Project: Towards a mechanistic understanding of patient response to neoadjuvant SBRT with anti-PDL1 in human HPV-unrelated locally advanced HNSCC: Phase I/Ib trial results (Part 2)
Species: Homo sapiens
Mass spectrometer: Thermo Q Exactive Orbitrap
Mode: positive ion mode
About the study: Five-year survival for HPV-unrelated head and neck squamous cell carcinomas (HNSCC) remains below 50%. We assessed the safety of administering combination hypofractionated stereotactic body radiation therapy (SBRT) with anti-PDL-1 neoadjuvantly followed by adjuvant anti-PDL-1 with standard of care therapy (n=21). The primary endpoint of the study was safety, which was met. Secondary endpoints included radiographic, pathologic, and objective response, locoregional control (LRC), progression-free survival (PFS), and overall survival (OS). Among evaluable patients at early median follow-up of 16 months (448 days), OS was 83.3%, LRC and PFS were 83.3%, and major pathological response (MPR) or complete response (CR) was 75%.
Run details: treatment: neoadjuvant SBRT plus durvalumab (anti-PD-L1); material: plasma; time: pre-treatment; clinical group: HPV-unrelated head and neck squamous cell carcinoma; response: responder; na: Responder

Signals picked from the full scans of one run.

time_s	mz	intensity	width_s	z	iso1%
121	256.299	5.2e4	2	-	-
121	805.554	3.1e4	6	-	-
121	763.595	2.3e4	2	-	-
121	136.022	2.1e4	3	-	-
121	113.071	1.6e4	3	-	-
121	815.691	1.2e4	6	-	-
122	228.195	2.8e5	2	1	11
122	283.089	2.0e5	1	1	22
122	250.177	3.4e4	2	-	-
122	211.169	1.5e4	2	-	-
122	526.264	7.6e4	1	-	-
122	463.232	3.9e4	1	-	-
122	233.110	1.3e4	2	-	-
122	400.341	1.1e5	2	1	31
122	432.310	4.2e4	2	1	46
122	426.321	3.5e4	1	-	-
122	378.240	2.8e4	2	-	-
122	373.273	2.3e4	2	-	-
122	834.597	1.4e4	5	-	-
122	548.370	1.3e4	2	-	-
123	467.347	2.3e4	1	-	-
123	414.300	1.4e4	2	-	-
123	90.507	1.4e4	3	-	-
123	279.093	1.1e5	1	-	-
123	332.330	9.2e4	1	1	31
123	804.550	5.7e4	5	-	-
123	283.238	3.1e4	1	-	-
123	213.146	1.7e4	4	-	-
123	145.024	1.6e4	3	-	-
123	799.668	1.6e4	5	-	-
123	472.303	1.5e4	3	-	-
123	186.009	1.3e4	5	-	-
123	770.604	1.2e4	3	-	-
123	838.630	7.9e3	3	-	-
124	426.357	2.2e5	1	1	24
124	510.355	3.6e4	3	1	26
124	849.525	1.1e4	6	-	-
124	824.505	9.5e3	10	-	-
124	749.529	8.1e3	2	-	-
124	774.542	7.5e3	3	-	-
124	102.947	6.7e3	7	-	-
124	770.566	5.7e3	1	-	-
124	450.320	9.0e4	3	1	33
124	759.572	7.8e3	2	-	-
124	595.348	3.1e4	2	1	49
125	121.974	6.4e3	4	-	-
125	79.990	6.0e3	3	-	-
125	225.195	4.4e4	2	-	-
125	616.176	4.0e4	7	1	43
125	593.333	3.4e4	2	-	-
125	326.378	2.7e4	2	-	-
125	104.107	2.4e4	5	-	-
125	340.357	1.9e4	6	-	-
125	194.154	1.5e4	2	-	-
125	299.182	1.3e4	4	-	-
125	850.522	1.2e4	4	-	-
125	795.573	6.8e3	3	-	-
125	158.154	1.2e5	2	-	-
125	371.326	2.3e4	2	-	-
125	660.372	1.1e4	2	-	-
126	209.153	3.6e4	2	-	-
127	432.237	1.9e5	2	1	21
127	286.143	6.3e4	2	1	20
127	460.269	2.8e4	2	-	-
127	144.837	1.5e4	6	-	-
127	113.071	1.1e5	2	-	-
127	81.045	7.0e4	2	-	-
127	208.075	1.7e4	2	-	-
127	417.216	1.1e4	3	-	-
127	284.330	1.8e4	3	-	-
127	366.372	1.7e4	5	-	-
127	845.494	1.5e4	7	-	-
128	281.138	1.1e4	5	-	-
129	415.211	2.4e5	4	1	32
129	437.192	8.4e4	2	1	25
129	453.166	2.6e4	1	-	-
129	119.085	1.2e4	4	-	-
129	212.201	4.9e4	1	-	-
130	145.023	1.6e4	4	-	-
130	81.045	5.5e4	2	-	-
130	144.944	1.4e4	3	-	-
130	845.494	1.2e4	4	-	-
131	144.934	1.5e4	3	-	-
131	147.128	1.1e4	3	-	-
131	144.837	2.5e4	7	-	-
131	252.909	1.7e4	3	-	-
131	823.510	1.3e4	5	-	-
131	146.832	1.3e4	7	-	-
131	846.490	1.2e4	11	-	-
131	360.362	1.0e4	4	-	-
131	233.914	8.5e3	5	-	-
132	144.931	2.8e4	13	-	-
132	304.299	9.6e3	2	-	-
132	107.966	8.9e3	2	-	-
133	281.164	4.4e4	1	-	-
133	129.957	2.8e4	8	-	-
133	145.024	2.2e4	2	-	-
135	430.376	4.8e4	1	-	-
135	253.227	2.4e4	3	-	-
135	145.020	2.3e4	6	-	-
135	848.521	2.1e4	8	-	-
135	145.040	1.8e4	21	-	-
136	171.943	1.1e5	13	-	-
136	160.996	9.6e4	13	-	-
136	133.960	2.5e4	12	-	-
136	226.951	2.1e4	7	-	-
136	254.907	1.3e4	13	-	-
136	702.561	1.1e4	2	-	-
137	173.941	4.9e4	12	-	-
137	219.872	2.2e4	11	-	-
137	447.382	1.6e4	9	-	-
137	158.998	2.5e5	13	-	-
137	429.372	1.1e5	3	1	44
137	787.603	7.8e4	2	-	-
137	131.962	6.4e4	12	-	-
137	809.586	4.3e4	3	-	-
137	186.008	3.9e4	11	-	-
137	844.489	2.9e4	4	-	-
137	171.993	2.8e4	6	-	-
137	132.003	2.5e4	7	-	-
137	104.952	2.0e4	7	-	-
137	84.057	1.9e4	2	-	-
137	123.971	1.5e4	2	-	-
137	846.488	1.4e4	6	-	-
137	107.966	9.4e3	3	-	-
138	782.568	2.2e5	7	-	-
138	129.958	4.1e4	7	-	-
138	756.551	2.8e4	8	-	-
138	822.505	2.1e4	5	-	-
138	338.341	2.0e4	3	-	-
138	284.331	1.9e4	4	-	-
138	221.870	1.9e4	5	-	-
138	102.947	1.3e4	5	-	-
138	832.581	1.2e4	3	-	-
138	233.914	1.0e4	4	-	-
138	131.956	2.0e4	12	-	-
138	526.291	2.5e4	5	-	-
139	617.179	1.1e4	6	-	-
139	104.959	9.1e4	13	-	-
139	90.977	8.9e4	13	-	-
139	702.561	1.5e4	4	-	-
139	734.569	1.2e4	5	-	-
139	74.060	5.7e3	2	-	-
140	158.964	1.9e4	2	-	-
140	757.554	8.5e3	3	-	-
141	144.946	2.4e4	2	-	-
141	144.925	1.5e4	4	-	-
141	332.331	1.4e4	5	-	-
141	247.166	8.4e3	3	-	-
141	145.023	2.4e4	4	-	-
142	144.942	2.3e4	4	-	-
142	188.007	1.3e4	4	-	-
142	95.060	8.7e3	3	-	-
143	145.034	1.6e4	3	-	-
144	105.042	2.9e5	6	1	5
144	502.292	5.6e4	3	1	22
144	524.273	2.0e4	3	-	-
144	138.906	1.6e4	8	-	-
144	832.580	1.6e4	3	-	-
144	452.276	1.5e4	3	-	-
144	212.969	1.0e4	2	-	-
144	140.068	8.0e3	16	-	-
144	158.964	2.4e4	4	-	-
144	102.074	1.0e4	4	-	-
144	786.654	6.8e3	6	-	-
146	327.249	1.8e4	2	-	-
146	322.295	1.8e4	2	-	-
146	148.987	1.6e4	6	-	-
146	144.931	1.4e4	4	-	-
146	678.477	1.3e4	2	-	-
146	722.504	8.5e3	3	-	-
147	74.096	7.4e4	17	-	-
147	162.907	7.7e3	3	-	-
147	590.425	7.6e3	2	-	-
147	125.082	3.7e3	2	-	-
148	848.520	9.4e3	9	-	-
148	111.521	4.5e3	4	-	-
148	104.959	3.4e4	6	-	-
148	866.540	6.5e3	9	-	-
149	107.967	1.3e4	12	-	-
149	144.942	9.0e3	5	-	-
149	145.024	8.6e3	7	-	-
149	758.565	8.1e3	7	-	-
149	145.040	7.9e3	6	-	-
149	144.924	7.6e3	6	-	-
149	820.523	7.6e3	5	-	-
149	680.480	6.3e3	5	-	-
149	543.327	5.7e3	3	-	-
149	146.929	5.2e3	5	-	-
149	102.947	4.9e3	2	-	-
149	540.213	4.5e3	2	-	-
150	158.964	1.0e4	3	-	-
150	144.930	8.1e3	3	-	-
150	753.588	6.7e3	22	-	-
150	65.019	4.5e3	7	-	-
150	140.904	4.1e3	5	-	-
150	478.292	7.0e4	3	1	24
150	500.274	2.1e4	5	1	35
150	140.985	9.4e3	28	-	-
150	123.941	8.6e3	5	-	-
